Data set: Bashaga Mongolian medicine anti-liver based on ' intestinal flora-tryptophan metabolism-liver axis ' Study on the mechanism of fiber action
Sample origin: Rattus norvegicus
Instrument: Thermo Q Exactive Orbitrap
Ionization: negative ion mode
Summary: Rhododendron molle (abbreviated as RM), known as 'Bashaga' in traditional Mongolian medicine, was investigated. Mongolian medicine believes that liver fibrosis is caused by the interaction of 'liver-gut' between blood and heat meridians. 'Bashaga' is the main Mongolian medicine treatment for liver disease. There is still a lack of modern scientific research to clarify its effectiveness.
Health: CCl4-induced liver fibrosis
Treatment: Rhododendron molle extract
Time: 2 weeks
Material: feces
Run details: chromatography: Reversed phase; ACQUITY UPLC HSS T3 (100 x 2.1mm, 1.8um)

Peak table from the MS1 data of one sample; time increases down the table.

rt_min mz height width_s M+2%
1.16 459.871 1.1e5 10 -
1.16 436.897 1.1e5 8 -
1.16 292.929 1.1e5 8 -
1.16 436.866 9.4e4 8 -
1.16 303.912 8.8e4 13 -
1.16 273.911 8.8e4 8 -
1.16 318.892 7.9e4 8 -
1.16 312.903 6.9e4 10 -
1.16 361.880 5.5e4 8 -
1.16 266.885 3.7e4 8 -
1.16 199.886 3.0e4 28 -
1.20 156.962 3.2e5 15 -
1.20 292.896 2.9e5 17 -
1.20 270.943 2.5e5 10 -
1.20 272.942 2.2e5 8 -
1.20 148.968 2.1e5 10 -
1.20 216.968 1.7e5 8 -
1.20 314.861 1.6e5 15 -
1.20 294.880 1.4e5 15 -
1.20 200.952 1.4e5 10 -
1.20 323.899 1.0e5 13 -
1.20 286.921 8.9e4 15 -
1.20 156.907 8.6e4 10 -
1.20 142.982 8.5e4 8 -
1.20 175.959 8.4e4 19 -
1.20 186.973 7.7e4 15 -
1.24 259.078 4.8e5 9 -
1.24 470.904 2.9e5 13 -
1.24 426.932 2.5e5 8 -
1.24 116.920 2.3e5 21 -
1.24 454.927 1.9e5 11 -
1.24 197.889 1.8e5 19 -
1.24 427.932 1.2e5 6 -
1.24 232.923 9.7e4 13 -
1.24 472.900 8.6e4 8 -
1.24 308.905 8.5e4 17 -
1.24 167.936 8.1e4 17 -
1.24 120.954 7.0e4 17 -
1.24 366.870 6.6e4 17 -
1.24 296.877 6.3e4 8 -
1.24 317.917 6.2e4 15 -
1.24 412.878 6.1e4 11 -
1.27 340.946 4.4e5 9 -
1.27 132.867 4.1e5 41 -
1.27 173.925 3.5e5 13 -
1.27 129.935 2.6e5 11 -
1.27 356.924 2.5e5 9 -
1.27 100.932 2.5e5 19 -
1.27 457.874 1.9e5 13 -
1.27 606.876 1.4e5 9 -
1.27 327.066 1.4e5 9 -
1.27 133.922 8.4e4 13 -
1.27 622.852 8.4e4 11 -
1.31 128.958 5.7e5 7 -
1.31 228.963 5.7e5 9 -
1.31 332.922 5.5e5 7 -
1.31 326.903 4.7e5 7 -
1.31 411.880 4.1e5 7 -
1.31 316.948 3.8e5 7 -
1.31 395.905 3.7e5 7 -
1.31 280.908 3.2e5 7 -
1.31 410.864 3.2e5 7 -
1.31 327.917 2.4e5 7 -
1.31 508.870 2.4e5 9 -
1.31 242.944 2.4e5 9 -
1.31 400.909 2.3e5 7 -
1.31 427.854 2.3e5 7 -
1.31 196.946 1.9e5 7 -
1.31 258.916 1.8e5 9 -
1.31 145.949 1.7e5 9 -
1.31 560.883 1.7e5 6 -
1.31 349.912 1.7e5 7 -
1.31 456.859 1.5e5 9 -
1.31 343.893 1.5e5 9 -
1.31 342.878 1.3e5 7 -
1.31 524.846 1.1e5 13 -
1.31 297.899 1.1e5 7 -
1.31 197.962 1.0e5 9 -
1.31 184.915 1.0e5 9 -
1.31 265.950 1.0e5 13 -
1.31 252.891 9.2e4 11 -
1.31 443.830 8.6e4 7 -
1.31 156.974 6.6e4 7 -
1.31 102.955 6.4e4 11 -
1.31 145.097 6.2e4 9 -
1.31 387.873 5.0e4 15 -
1.31 472.831 4.8e4 9 -
1.31 238.931 4.1e4 13 -
1.31 110.969 4.0e4 9 -
1.31 473.849 3.8e4 9 -
1.31 142.995 3.2e4 9 -
1.31 260.916 2.8e4 9 -
1.31 154.932 2.6e4 11 -
1.34 190.928 5.1e5 13 -
1.34 154.061 1.7e5 11 -
1.34 192.928 8.1e4 13 -
1.34 186.929 7.2e4 9 -
1.34 164.947 4.4e4 9 -
1.34 291.029 3.9e4 9 -
1.34 194.924 3.7e4 9 -
